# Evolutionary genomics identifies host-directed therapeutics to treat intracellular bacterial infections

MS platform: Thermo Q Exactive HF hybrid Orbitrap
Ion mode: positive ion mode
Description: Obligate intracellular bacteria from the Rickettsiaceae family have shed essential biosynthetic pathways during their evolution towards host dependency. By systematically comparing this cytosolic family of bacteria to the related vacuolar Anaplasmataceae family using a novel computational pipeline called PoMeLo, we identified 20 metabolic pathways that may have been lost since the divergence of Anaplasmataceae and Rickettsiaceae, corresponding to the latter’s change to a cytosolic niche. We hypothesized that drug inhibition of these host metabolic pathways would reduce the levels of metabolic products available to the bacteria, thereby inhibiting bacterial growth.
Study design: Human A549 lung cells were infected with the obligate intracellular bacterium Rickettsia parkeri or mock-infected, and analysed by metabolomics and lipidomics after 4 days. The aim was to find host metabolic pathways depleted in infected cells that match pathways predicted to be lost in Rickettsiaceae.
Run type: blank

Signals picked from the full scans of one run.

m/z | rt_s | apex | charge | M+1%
196.1173 | 246 | 8.6e4 | - | -
132.1019 | 248 | 1.1e6 | - | -
196.2208 | 248 | 1.1e5 | - | -
212.1756 | 248 | 6.6e4 | - | -
130.1227 | 249 | 1.4e5 | - | -
116.0706 | 249 | 8.9e5 | - | -
196.1553 | 249 | 1.1e5 | - | -
172.0968 | 249 | 1.1e5 | - | -
214.1014 | 252 | 4.1e5 | - | -
214.0694 | 252 | 1.1e5 | - | -
118.1226 | 252 | 5.4e5 | - | -
86.0600 | 252 | 2.1e5 | - | -
188.0918 | 252 | 1.3e5 | - | -
132.1019 | 254 | 1.1e6 | - | -
92.0369 | 254 | 6.2e5 | 1 | 7
196.1556 | 254 | 1.3e5 | - | -
90.0550 | 254 | 3.3e5 | - | -
196.1612 | 254 | 3.1e5 | - | -
72.0444 | 254 | 1.4e5 | - | -
214.0700 | 254 | 1.1e5 | - | -
116.0706 | 255 | 8.6e5 | - | -
114.0914 | 255 | 9.0e5 | - | -
60.0575 | 256 | 8.5e4 | - | -
206.0667 | 257 | 7.7e4 | - | -
116.0706 | 257 | 8.8e5 | - | -
123.0917 | 257 | 3.6e5 | - | -
188.1282 | 257 | 7.5e4 | - | -
98.0601 | 258 | 7.3e4 | - | -
72.0808 | 260 | 6.1e5 | - | -
142.1226 | 260 | 1.2e5 | - | -
214.0670 | 260 | 6.6e4 | - | -
88.0757 | 261 | 7.6e5 | - | -
152.0706 | 261 | 4.6e5 | - | -
158.1288 | 261 | 2.0e5 | - | -
178.0800 | 261 | 9.2e5 | - | -
248.0779 | 261 | 1.7e5 | - | -
139.0502 | 261 | 1.4e5 | - | -
196.1527 | 261 | 8.4e4 | - | -
116.0706 | 262 | 9.1e5 | - | -
114.0914 | 262 | 8.7e5 | - | -
